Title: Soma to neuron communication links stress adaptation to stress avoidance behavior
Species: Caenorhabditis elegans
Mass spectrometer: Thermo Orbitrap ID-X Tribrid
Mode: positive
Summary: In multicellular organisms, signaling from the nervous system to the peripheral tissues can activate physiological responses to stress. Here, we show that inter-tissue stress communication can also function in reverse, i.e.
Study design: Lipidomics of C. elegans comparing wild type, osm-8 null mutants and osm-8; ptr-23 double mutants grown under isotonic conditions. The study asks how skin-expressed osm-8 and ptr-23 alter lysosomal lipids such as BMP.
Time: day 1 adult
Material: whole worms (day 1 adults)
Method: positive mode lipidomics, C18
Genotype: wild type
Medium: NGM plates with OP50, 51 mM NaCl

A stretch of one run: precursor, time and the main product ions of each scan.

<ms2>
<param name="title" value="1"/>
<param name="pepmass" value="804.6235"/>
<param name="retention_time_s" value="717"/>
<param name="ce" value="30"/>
<mz>86.0962 184.0732 224.8047 266.1884 576.5036 580.2644 642.8909</mz>
<intensity>11.53 100.00 8.84 8.56 8.66 7.45 8.18</intensity>
</ms2>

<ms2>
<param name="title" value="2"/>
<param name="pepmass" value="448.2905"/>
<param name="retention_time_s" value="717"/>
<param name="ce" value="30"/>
<mz>83.6023 88.1126 167.6161 172.3005 178.7440 213.3026 405.4325</mz>
<intensity>88.09 100.00 75.59 85.30 85.06 75.29 82.47</intensity>
</ms2>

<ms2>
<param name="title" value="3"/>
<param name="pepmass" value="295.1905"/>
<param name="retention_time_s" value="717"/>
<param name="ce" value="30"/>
<mz>62.0619 76.0927 134.0361</mz>
<intensity>76.07 68.65 100.00</intensity>
</ms2>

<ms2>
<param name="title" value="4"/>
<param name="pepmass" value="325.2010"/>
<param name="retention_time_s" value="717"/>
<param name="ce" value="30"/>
<mz>76.0534 106.0568 164.0202 224.8832</mz>
<intensity>99.02 95.75 100.00 84.91</intensity>
</ms2>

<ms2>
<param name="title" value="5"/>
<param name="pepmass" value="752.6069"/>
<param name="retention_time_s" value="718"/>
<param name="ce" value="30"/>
<mz>86.0963 184.0733</mz>
<intensity>2.53 100.00</intensity>
</ms2>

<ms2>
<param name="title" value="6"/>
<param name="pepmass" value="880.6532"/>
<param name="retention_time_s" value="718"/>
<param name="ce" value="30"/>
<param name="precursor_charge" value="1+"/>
<mz>184.0731 210.1517 316.0829 822.5986</mz>
<intensity>100.00 3.10 3.24 4.98</intensity>
</ms2>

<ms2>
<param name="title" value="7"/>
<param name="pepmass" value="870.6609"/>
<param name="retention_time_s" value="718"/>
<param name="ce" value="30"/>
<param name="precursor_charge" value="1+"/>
<mz>184.0730 184.0930 185.0756 560.1011 768.1288</mz>
<intensity>100.00 6.95 11.32 5.27 5.15</intensity>
</ms2>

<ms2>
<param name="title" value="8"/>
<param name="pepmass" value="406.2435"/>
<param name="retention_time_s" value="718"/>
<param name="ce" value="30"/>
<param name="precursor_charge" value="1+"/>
<mz>66.0840 88.0392 126.9852 212.0478 241.7969 275.1283</mz>
<intensity>81.01 81.79 79.54 85.45 100.00 88.72</intensity>
</ms2>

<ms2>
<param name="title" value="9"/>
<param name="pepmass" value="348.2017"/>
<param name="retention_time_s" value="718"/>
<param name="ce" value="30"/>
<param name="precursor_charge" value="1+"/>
<mz>169.0875 283.0516 309.0032</mz>
<intensity>94.88 99.03 100.00</intensity>
</ms2>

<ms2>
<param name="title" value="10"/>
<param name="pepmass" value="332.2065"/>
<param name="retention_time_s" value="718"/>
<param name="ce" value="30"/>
<mz>69.0811 112.6496 125.6064 137.9548 169.0860</mz>
<intensity>78.96 77.34 71.88 81.79 100.00</intensity>
</ms2>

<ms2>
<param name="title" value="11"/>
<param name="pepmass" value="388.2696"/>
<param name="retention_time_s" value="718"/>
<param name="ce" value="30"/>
<mz>88.1119 119.8584 152.0343 154.9235</mz>
<intensity>100.00 54.49 54.30 52.69</intensity>
</ms2>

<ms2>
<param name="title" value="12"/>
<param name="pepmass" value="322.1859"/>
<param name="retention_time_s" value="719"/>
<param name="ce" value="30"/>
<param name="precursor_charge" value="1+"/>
<mz>56.5485 58.6582 58.7128 68.4659 72.8163 85.5053 98.8934 99.3867 223.7089</mz>
<intensity>85.64 80.91 79.39 91.55 87.35 100.00 88.18 89.65 98.34</intensity>
</ms2>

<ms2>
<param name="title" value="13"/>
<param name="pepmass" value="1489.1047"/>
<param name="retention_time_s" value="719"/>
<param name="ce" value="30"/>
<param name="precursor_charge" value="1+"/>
<mz>184.0732 185.0767 772.5873 773.5856 1255.9264</mz>
<intensity>100.00 5.28 3.37 3.96 2.00</intensity>
</ms2>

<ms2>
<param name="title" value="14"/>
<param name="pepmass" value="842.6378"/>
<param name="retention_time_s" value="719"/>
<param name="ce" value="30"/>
<mz>120.0607 184.0733 392.4727 629.2191 647.0190</mz>
<intensity>10.57 100.00 8.18 9.79 8.12</intensity>
</ms2>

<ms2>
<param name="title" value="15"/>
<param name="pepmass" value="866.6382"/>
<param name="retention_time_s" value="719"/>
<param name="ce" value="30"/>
<mz>121.0339 184.0726 187.3039 356.6468</mz>
<intensity>17.36 100.00 19.51 19.84</intensity>
</ms2>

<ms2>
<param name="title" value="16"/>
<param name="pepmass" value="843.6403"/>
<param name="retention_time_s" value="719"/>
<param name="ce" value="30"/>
<mz>146.9814 184.0555 184.0723 245.2167 265.7759 639.5325 661.5183 785.5166</mz>
<intensity>74.32 9.81 45.19 8.74 8.05 33.28 100.00 39.38</intensity>
</ms2>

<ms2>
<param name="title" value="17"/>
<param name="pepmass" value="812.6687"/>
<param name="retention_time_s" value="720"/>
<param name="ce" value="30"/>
<mz>86.0963 124.9995 184.0734 185.0766 186.0777</mz>
<intensity>3.51 2.01 100.00 23.32 8.60</intensity>
</ms2>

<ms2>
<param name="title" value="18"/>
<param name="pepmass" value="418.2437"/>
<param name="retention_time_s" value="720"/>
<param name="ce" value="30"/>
<mz>83.7392</mz>
<intensity>100.00</intensity>
</ms2>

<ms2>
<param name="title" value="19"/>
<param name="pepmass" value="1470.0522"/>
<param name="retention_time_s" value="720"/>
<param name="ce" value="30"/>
<mz>177.2199 184.0734 233.0669 308.6861 327.2860 435.3604 508.5668 575.5061 587.5044 601.5208 613.5153 702.5089 1221.5946</mz>
<intensity>13.09 100.00 13.79 11.87 12.35 11.58 12.11 41.77 22.77 30.00 65.58 12.55 11.97</intensity>
</ms2>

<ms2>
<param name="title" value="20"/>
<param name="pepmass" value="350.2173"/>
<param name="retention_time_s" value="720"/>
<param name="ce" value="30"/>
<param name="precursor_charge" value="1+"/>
<mz>75.7038 82.8674 118.2475 141.0108 313.5273</mz>
<intensity>89.26 85.74 90.87 82.37 100.00</intensity>
</ms2>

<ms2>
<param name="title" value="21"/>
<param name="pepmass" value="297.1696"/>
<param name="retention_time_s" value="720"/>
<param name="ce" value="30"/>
<mz>80.7064</mz>
<intensity>100.00</intensity>
</ms2>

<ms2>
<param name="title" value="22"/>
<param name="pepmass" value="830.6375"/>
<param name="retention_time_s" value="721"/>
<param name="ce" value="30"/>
<mz>146.9813 184.0731 184.1211 371.9974 388.8232 647.5015 772.5876</mz>
<intensity>8.94 100.00 4.05 4.25 3.87 13.99 6.54</intensity>
</ms2>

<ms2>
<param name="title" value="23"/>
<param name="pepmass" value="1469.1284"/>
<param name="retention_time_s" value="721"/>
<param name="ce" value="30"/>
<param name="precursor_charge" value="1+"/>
<mz>184.0724 222.9237 1083.6676 1420.4963</mz>
<intensity>100.00 13.37 14.58 14.89</intensity>
</ms2>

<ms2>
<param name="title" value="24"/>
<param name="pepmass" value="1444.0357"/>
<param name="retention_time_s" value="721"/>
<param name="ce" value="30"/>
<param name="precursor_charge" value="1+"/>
<mz>402.7870 575.4991 587.5002 881.5142</mz>
<intensity>12.19 91.55 100.00 14.18</intensity>
</ms2>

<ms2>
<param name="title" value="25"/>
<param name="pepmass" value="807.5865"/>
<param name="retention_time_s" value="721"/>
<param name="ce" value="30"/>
<mz>86.0964 125.0001 146.9821 184.0732 591.5369 624.5074</mz>
<intensity>5.02 2.15 3.76 100.00 4.94 3.56</intensity>
</ms2>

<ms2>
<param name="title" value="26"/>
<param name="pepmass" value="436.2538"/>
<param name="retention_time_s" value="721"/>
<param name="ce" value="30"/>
<mz>50.5911 57.8926 67.7073 149.0238</mz>
<intensity>62.70 63.82 67.19 100.00</intensity>
</ms2>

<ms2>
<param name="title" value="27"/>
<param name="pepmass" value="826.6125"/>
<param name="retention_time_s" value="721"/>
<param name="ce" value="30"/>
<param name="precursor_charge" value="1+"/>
<mz>124.9999 184.0731 185.0764 186.0779 187.0819 495.5233 784.0940 826.6216</mz>
<intensity>2.79 100.00 34.45 33.69 8.18 2.84 2.68 2.54</intensity>
</ms2>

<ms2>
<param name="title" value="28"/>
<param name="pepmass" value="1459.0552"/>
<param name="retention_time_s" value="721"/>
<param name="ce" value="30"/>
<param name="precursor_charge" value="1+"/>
<mz>173.0789 184.0724 198.9348 575.5037 576.5042 601.5195 602.5226 914.2763</mz>
<intensity>6.54 8.22 7.21 90.43 56.74 100.00 78.86 7.64</intensity>
</ms2>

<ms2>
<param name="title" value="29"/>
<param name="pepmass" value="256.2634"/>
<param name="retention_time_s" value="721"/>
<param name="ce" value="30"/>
<mz>58.4117 82.1934 89.1075 124.8791 256.2631</mz>
<intensity>15.20 17.13 17.43 18.42 100.00</intensity>
</ms2>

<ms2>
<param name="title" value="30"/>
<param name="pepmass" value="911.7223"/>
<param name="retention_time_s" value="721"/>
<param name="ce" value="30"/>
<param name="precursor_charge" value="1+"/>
<mz>119.1046 184.0738 293.7247 361.4120 615.4285 726.2029</mz>
<intensity>45.07 100.00 46.19 49.76 45.19 49.15</intensity>
</ms2>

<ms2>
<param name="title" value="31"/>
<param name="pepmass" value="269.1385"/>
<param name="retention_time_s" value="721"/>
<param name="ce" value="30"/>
<mz>84.7997 85.4303 101.3030 149.1336 230.4958</mz>
<intensity>83.15 75.44 84.77 100.00 74.12</intensity>
</ms2>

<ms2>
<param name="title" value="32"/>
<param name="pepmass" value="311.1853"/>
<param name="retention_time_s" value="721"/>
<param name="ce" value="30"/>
<mz>115.3690 122.2837 273.8652</mz>
<intensity>91.41 100.00 97.27</intensity>
</ms2>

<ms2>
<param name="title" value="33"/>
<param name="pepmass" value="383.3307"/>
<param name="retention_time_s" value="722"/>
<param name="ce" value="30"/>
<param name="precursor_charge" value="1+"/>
<mz>55.2616 66.7508 73.5471 74.3610 84.2444 101.2527 154.1313 298.5576 360.6556 383.3305</mz>
<intensity>29.74 31.74 28.05 31.52 27.98 30.69 27.56 31.67 29.69 100.00</intensity>
</ms2>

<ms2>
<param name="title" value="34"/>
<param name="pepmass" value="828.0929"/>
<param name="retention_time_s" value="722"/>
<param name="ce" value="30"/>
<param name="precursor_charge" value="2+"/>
<mz>153.1701 167.9453 172.1457 184.0727 185.0773 186.0760 649.5194 661.5124 986.8328 1260.9169</mz>
<intensity>7.05 7.07 7.34 100.00 12.70 8.44 13.43 10.35 7.65 7.79</intensity>
</ms2>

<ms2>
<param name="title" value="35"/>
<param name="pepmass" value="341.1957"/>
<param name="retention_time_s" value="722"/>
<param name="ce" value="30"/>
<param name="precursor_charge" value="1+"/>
<mz>81.5542 117.3814 148.5941 169.1378 175.5795 308.3076</mz>
<intensity>89.16 89.55 95.61 100.00 86.87 91.46</intensity>
</ms2>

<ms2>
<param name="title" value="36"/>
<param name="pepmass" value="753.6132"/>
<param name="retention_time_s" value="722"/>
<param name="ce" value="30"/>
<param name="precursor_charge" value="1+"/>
<mz>86.0962 184.0732 613.5191</mz>
<intensity>2.47 100.00 3.95</intensity>
</ms2>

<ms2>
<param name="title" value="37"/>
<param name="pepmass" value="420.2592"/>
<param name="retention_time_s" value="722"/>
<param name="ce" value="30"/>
<mz>50.6810 50.7395 113.6971 136.1840 205.6648 252.4773</mz>
<intensity>85.64 82.57 84.23 87.40 86.47 100.00</intensity>
</ms2>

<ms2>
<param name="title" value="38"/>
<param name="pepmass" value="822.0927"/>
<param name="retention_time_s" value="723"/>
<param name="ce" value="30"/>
<mz>86.0963 184.0733</mz>
<intensity>3.11 100.00</intensity>
</ms2>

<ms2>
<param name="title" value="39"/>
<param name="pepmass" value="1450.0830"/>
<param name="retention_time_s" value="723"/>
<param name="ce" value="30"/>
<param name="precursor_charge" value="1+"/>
<mz>184.0730 377.1453 480.9422 664.3666 1184.6404</mz>
<intensity>100.00 6.11 4.95 5.41 5.72</intensity>
</ms2>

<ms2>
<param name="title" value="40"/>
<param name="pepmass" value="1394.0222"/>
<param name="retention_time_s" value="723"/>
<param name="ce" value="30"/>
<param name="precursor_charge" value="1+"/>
<mz>381.6743 537.4844 538.4900 575.5046 576.5101 935.7308</mz>
<intensity>17.38 100.00 37.52 71.63 46.14 18.74</intensity>
</ms2>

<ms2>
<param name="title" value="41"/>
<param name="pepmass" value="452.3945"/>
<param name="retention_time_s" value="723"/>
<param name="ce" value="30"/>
<mz>54.6484 61.1763 61.4096 67.5173 86.2320 104.7171 133.0858 179.3801 264.9253</mz>
<intensity>82.08 76.37 70.17 79.30 71.09 71.83 100.00 81.45 74.76</intensity>
</ms2>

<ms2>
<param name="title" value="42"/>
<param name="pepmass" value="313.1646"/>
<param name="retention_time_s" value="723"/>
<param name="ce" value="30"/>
<mz>57.1592 71.0152 88.4141 96.0206 96.6088 192.9596 213.7116</mz>
<intensity>78.52 80.66 81.30 81.45 83.54 83.74 100.00</intensity>
</ms2>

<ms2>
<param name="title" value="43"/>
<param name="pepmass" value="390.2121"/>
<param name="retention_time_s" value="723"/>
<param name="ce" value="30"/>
<mz>58.2021 60.7275 66.9573 109.6617 149.0235 293.8227</mz>
<intensity>21.46 26.71 22.31 22.33 100.00 23.91</intensity>
</ms2>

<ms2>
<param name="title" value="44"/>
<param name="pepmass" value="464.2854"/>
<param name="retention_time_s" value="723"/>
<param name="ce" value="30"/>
<mz>53.1461 54.7450 70.8523 124.6369 133.6097 372.4211 422.8723 446.1781</mz>
<intensity>85.25 80.03 95.12 85.84 100.00 91.80 97.71 86.23</intensity>
</ms2>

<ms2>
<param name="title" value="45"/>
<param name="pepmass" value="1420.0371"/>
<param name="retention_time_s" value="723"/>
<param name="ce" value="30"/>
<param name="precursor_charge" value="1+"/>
<mz>246.8095 368.1622 537.4867 538.4935 563.5039 575.5055 601.5201 602.5251 1221.9633</mz>
<intensity>7.57 6.84 71.92 9.96 32.89 40.87 100.00 8.77 8.06</intensity>
</ms2>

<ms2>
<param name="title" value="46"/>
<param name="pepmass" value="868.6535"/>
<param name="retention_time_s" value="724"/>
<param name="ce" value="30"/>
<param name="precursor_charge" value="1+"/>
<mz>184.0731 810.6036</mz>
<intensity>100.00 7.32</intensity>
</ms2>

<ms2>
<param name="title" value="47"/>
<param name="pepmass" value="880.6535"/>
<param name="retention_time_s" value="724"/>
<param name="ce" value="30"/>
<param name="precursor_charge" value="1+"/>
<mz>184.0731 822.6016</mz>
<intensity>100.00 5.99</intensity>
</ms2>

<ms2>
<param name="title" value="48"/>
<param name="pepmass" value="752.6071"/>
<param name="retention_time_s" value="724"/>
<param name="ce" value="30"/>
<mz>184.0731</mz>
<intensity>100.00</intensity>
</ms2>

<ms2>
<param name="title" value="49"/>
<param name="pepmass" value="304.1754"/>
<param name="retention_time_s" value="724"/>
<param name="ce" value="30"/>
<mz>67.0737 82.9798 134.9599 288.0513 301.2193</mz>
<intensity>84.81 90.87 82.37 86.72 100.00</intensity>
</ms2>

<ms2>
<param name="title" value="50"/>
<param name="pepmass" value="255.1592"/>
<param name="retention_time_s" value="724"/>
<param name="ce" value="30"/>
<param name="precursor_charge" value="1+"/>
<mz>53.8295 89.3345 105.6094 118.5152 242.4825</mz>
<intensity>100.00 86.43 92.48 86.18 90.77</intensity>
</ms2>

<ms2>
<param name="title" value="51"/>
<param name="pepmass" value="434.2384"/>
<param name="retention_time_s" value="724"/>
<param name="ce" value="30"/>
<mz>68.5273 77.1863 81.0075 83.7007 90.8238 149.2034 196.7382 279.2198 374.4839</mz>
<intensity>82.37 93.02 95.90 88.62 98.05 85.35 100.00 93.51 84.86</intensity>
</ms2>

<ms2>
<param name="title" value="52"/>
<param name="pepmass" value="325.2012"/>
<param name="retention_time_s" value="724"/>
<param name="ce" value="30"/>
<mz>63.1495 65.1233 85.6648 224.8420 236.4025</mz>
<intensity>88.53 78.03 81.05 85.60 100.00</intensity>
</ms2>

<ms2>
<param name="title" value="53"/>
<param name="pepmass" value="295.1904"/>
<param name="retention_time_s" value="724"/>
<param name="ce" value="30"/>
<mz>54.4105 75.5780 220.3978 248.4339</mz>
<intensity>83.50 81.74 91.85 100.00</intensity>
</ms2>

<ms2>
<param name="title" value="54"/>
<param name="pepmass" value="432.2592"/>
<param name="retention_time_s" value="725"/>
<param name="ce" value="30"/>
<mz>66.8301 73.0919 77.6970</mz>
<intensity>99.80 99.12 100.00</intensity>
</ms2>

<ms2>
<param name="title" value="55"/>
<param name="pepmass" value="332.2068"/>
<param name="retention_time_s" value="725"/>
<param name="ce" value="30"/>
<mz>54.7786 57.0949 104.2605 176.1909 278.1434</mz>
<intensity>83.64 87.74 82.18 100.00 87.26</intensity>
</ms2>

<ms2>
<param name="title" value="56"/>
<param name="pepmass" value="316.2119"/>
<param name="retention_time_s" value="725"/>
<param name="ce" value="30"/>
<mz>90.4181 94.4788 102.0918 202.0174 316.2135</mz>
<intensity>90.82 90.97 84.23 69.24 100.00</intensity>
</ms2>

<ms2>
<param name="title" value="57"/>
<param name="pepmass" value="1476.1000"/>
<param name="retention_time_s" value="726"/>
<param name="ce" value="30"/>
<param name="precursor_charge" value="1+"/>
<mz>184.0732 734.5681 772.5864</mz>
<intensity>100.00 5.40 6.15</intensity>
</ms2>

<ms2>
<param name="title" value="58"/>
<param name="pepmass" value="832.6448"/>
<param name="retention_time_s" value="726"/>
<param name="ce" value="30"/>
<mz>93.0697 95.0857 141.9144 146.9816 184.0730 185.0761 491.2545 627.5325 628.5327 649.5160 650.5190 668.4749 773.5096 774.5144</mz>
<intensity>2.58 2.92 2.29 86.18 18.71 3.13 4.14 23.56 3.57 100.00 11.88 2.23 34.23 3.20</intensity>
</ms2>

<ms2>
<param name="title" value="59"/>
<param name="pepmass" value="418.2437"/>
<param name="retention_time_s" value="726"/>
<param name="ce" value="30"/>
<mz>62.0314 79.6133 108.4229 129.2216 131.7727 333.9326</mz>
<intensity>88.96 92.38 96.09 100.00 90.87 98.29</intensity>
</ms2>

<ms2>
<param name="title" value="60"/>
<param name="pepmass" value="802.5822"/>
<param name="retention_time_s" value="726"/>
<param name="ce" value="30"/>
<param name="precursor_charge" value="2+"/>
<mz>184.0727 347.8778 528.3321 575.5038 604.5406 711.6561 864.6292 1403.0065</mz>
<intensity>100.00 12.48 15.75 28.47 15.28 14.50 12.40 17.72</intensity>
</ms2>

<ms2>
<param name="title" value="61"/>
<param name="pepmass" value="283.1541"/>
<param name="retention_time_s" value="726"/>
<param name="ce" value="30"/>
<mz>50.5082 50.7086 61.6270 98.4665 100.3956</mz>
<intensity>99.66 100.00 99.12 97.46 90.82</intensity>
</ms2>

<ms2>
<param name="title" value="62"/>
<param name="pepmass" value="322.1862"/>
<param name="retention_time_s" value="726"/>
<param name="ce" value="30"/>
<mz>57.4775 70.1512 72.1440 76.6564 80.8488 81.4901 171.7452 180.0950 193.4203 308.0881</mz>
<intensity>85.84 88.04 97.31 100.00 87.89 92.77 93.99 95.07 86.52 91.06</intensity>
</ms2>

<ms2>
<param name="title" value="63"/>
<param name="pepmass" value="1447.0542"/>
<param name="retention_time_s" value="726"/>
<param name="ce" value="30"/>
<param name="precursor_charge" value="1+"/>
<mz>263.2398 265.2530 306.2797 312.7141 362.6823 374.9400 502.2502 563.5009 564.5078 587.7502 601.5184 602.5208 633.5786 918.7608</mz>
<intensity>5.94 6.87 5.39 5.04 6.35 5.37 4.90 74.37 63.67 5.27 100.00 82.23 5.23 6.21</intensity>
</ms2>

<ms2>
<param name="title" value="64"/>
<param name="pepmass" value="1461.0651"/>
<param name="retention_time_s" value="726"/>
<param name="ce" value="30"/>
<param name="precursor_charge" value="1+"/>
<mz>194.9662 400.8120 576.5104 577.5117 602.5178 603.5287</mz>
<intensity>31.18 44.34 46.75 72.07 63.04 100.00</intensity>
</ms2>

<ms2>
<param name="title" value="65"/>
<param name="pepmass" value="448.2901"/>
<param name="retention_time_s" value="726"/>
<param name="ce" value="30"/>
<mz>88.1117 105.9955 178.2147 321.1883 330.1044 402.3353</mz>
<intensity>82.03 76.37 64.50 74.51 67.24 100.00</intensity>
</ms2>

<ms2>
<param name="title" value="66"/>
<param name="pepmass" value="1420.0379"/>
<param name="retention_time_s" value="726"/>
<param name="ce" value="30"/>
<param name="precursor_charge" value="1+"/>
<mz>186.9447 243.2311 537.4938 538.4960 563.5073 564.5059 575.5048 576.5121 601.5234 602.5261 603.5212</mz>
<intensity>30.86 34.62 36.89 59.67 36.28 45.41 45.09 61.38 68.75 100.00 53.56</intensity>
</ms2>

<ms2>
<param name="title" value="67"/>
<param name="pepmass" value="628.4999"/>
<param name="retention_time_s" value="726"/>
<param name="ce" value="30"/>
<mz>69.2051 73.3304 89.0601 113.6624 133.0858 319.2160</mz>
<intensity>56.93 60.16 82.32 61.87 100.00 65.38</intensity>
</ms2>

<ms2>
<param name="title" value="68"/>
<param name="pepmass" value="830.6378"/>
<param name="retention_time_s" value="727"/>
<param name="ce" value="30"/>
<mz>146.9819 184.0732 602.5216 647.4924 772.5815</mz>
<intensity>2.57 100.00 2.02 2.04 6.82</intensity>
</ms2>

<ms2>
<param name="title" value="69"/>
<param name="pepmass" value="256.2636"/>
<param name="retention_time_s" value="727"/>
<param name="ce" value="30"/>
<mz>79.0781 80.9064 244.0455 256.2636</mz>
<intensity>16.36 16.47 15.69 100.00</intensity>
</ms2>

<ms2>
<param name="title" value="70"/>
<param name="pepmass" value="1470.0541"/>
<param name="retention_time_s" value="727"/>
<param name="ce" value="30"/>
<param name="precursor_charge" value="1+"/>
<mz>184.0734 185.0767 587.5005 601.5164 645.8900 864.6354 1139.1458 1208.7773</mz>
<intensity>100.00 12.23 13.98 11.88 6.90 6.49 7.80 6.88</intensity>
</ms2>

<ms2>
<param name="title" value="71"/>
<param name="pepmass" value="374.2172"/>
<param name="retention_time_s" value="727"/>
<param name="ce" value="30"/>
<mz>71.9821 165.0320 189.9693 197.0502</mz>
<intensity>91.94 75.44 95.51 100.00</intensity>
</ms2>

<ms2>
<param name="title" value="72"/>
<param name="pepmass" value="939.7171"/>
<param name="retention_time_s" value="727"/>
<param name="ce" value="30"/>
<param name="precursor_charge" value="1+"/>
<mz>103.0655 137.8822 184.0728 241.1733 513.4869</mz>
<intensity>11.30 9.25 100.00 11.63 11.19</intensity>
</ms2>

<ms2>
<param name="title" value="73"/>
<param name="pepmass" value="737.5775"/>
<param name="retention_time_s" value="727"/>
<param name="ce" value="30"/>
<mz>184.0730 185.0772 186.0779 187.0818 227.1140 233.8548</mz>
<intensity>100.00 27.54 24.80 3.38 2.68 2.93</intensity>
</ms2>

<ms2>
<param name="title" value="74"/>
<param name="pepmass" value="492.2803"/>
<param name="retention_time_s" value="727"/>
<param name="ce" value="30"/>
<mz>53.0946 54.4726 75.4285 76.5159 87.7528 125.2122 149.1067 151.4677 156.1159 444.0251</mz>
<intensity>84.77 89.55 97.71 81.05 93.90 100.00 84.62 93.90 82.57 87.01</intensity>
</ms2>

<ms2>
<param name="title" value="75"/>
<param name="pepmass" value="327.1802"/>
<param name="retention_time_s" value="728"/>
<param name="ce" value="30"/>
<mz>76.0469 103.8600 204.1533 261.0041 302.0637</mz>
<intensity>89.84 89.40 82.37 100.00 89.70</intensity>
</ms2>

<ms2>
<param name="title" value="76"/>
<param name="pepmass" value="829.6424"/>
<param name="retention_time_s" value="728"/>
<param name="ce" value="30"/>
<mz>184.0729 235.7329 414.6906 601.5175 747.1553</mz>
<intensity>100.00 7.26 6.94 21.09 6.81</intensity>
</ms2>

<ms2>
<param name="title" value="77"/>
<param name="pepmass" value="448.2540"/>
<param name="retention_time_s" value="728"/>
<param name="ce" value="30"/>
<mz>65.0471 75.2831 88.1122 92.1502 133.1989 268.2068</mz>
<intensity>52.78 56.30 100.00 65.33 55.27 58.54</intensity>
</ms2>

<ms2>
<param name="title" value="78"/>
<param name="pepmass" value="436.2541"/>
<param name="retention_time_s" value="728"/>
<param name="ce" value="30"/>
<mz>149.0232 172.8309 378.1128 399.4817</mz>
<intensity>100.00 86.96 88.72 82.57</intensity>
</ms2>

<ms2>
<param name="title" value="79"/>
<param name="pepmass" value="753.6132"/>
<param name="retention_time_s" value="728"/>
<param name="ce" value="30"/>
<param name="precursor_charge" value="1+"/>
<mz>184.0732 613.5185</mz>
<intensity>100.00 6.78</intensity>
</ms2>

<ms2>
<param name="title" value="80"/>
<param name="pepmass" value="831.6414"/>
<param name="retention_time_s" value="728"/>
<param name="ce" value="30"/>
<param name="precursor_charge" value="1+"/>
<mz>146.9816 184.0731 185.0767 317.9063 627.5389 648.5090 649.5198 773.4996</mz>
<intensity>24.12 100.00 14.53 2.97 4.83 2.80 26.37 11.25</intensity>
</ms2>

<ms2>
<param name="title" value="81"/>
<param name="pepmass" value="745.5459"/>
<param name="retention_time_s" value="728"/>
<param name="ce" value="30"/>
<mz>81.0697 95.0853 109.1009 170.0589 184.0732 576.5065 602.5264 603.5258 604.5286</mz>
<intensity>3.87 3.09 2.22 2.61 100.00 5.55 4.95 9.21 24.24</intensity>
</ms2>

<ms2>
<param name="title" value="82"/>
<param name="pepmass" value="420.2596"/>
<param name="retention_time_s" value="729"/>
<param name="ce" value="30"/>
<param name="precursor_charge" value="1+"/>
<mz>76.3467 102.2668 140.1873 211.0033</mz>
<intensity>92.92 100.00 87.16 93.36</intensity>
</ms2>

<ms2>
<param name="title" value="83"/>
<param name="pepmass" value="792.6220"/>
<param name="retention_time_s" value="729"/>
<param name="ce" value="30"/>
<mz>177.8069 184.0733 314.9784 581.4237 601.3263 734.5695</mz>
<intensity>3.75 100.00 4.73 4.78 4.07 5.60</intensity>
</ms2>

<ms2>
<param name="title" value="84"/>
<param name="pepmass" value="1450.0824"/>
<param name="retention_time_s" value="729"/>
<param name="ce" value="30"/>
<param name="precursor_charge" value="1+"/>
<mz>184.0732 399.1331 503.9514 696.3416 780.7690 1409.3527</mz>
<intensity>100.00 7.15 7.65 7.72 9.19 9.03</intensity>
</ms2>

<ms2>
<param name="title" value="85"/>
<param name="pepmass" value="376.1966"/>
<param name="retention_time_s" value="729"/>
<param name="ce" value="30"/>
<mz>66.6510 80.5847 84.4090 131.7782 168.7634 241.0251</mz>
<intensity>99.37 87.65 89.50 96.48 100.00 90.53</intensity>
</ms2>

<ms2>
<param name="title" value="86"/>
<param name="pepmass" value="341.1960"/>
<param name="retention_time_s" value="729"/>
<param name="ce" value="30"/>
<mz>67.4432 82.7416 126.0280 164.1490</mz>
<intensity>81.01 85.30 83.06 100.00</intensity>
</ms2>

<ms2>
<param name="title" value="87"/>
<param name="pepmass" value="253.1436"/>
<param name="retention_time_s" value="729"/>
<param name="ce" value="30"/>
<mz>51.3888 51.4016 59.9283 69.8559 85.4547 176.7555 192.7656</mz>
<intensity>93.75 96.04 93.75 95.61 93.07 97.71 100.00</intensity>
</ms2>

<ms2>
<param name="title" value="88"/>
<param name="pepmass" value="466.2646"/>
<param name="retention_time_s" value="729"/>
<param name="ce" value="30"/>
<mz>105.6879 145.9513 147.6598 165.0649 325.2201</mz>
<intensity>99.12 100.00 93.51 82.08 99.17</intensity>
</ms2>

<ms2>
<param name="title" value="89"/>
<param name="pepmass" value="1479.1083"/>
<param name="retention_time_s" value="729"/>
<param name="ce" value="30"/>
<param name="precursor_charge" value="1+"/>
<mz>184.0730 185.0774 186.0784 214.0423 240.7567 298.0562 719.9453 752.5713 854.8588</mz>
<intensity>100.00 8.06 5.71 4.77 4.21 4.23 4.10 4.83 4.59</intensity>
</ms2>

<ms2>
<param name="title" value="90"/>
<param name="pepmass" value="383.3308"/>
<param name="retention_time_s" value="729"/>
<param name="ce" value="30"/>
<mz>54.2395 57.2747 63.1802 108.2801 292.3309 302.6132 383.3301</mz>
<intensity>27.86 30.35 29.76 32.59 33.72 27.12 100.00</intensity>
</ms2>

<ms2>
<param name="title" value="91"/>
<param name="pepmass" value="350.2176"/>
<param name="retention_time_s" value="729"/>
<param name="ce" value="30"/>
<mz>55.0222 121.0836 162.9794 183.0479</mz>
<intensity>87.50 84.72 87.79 100.00</intensity>
</ms2>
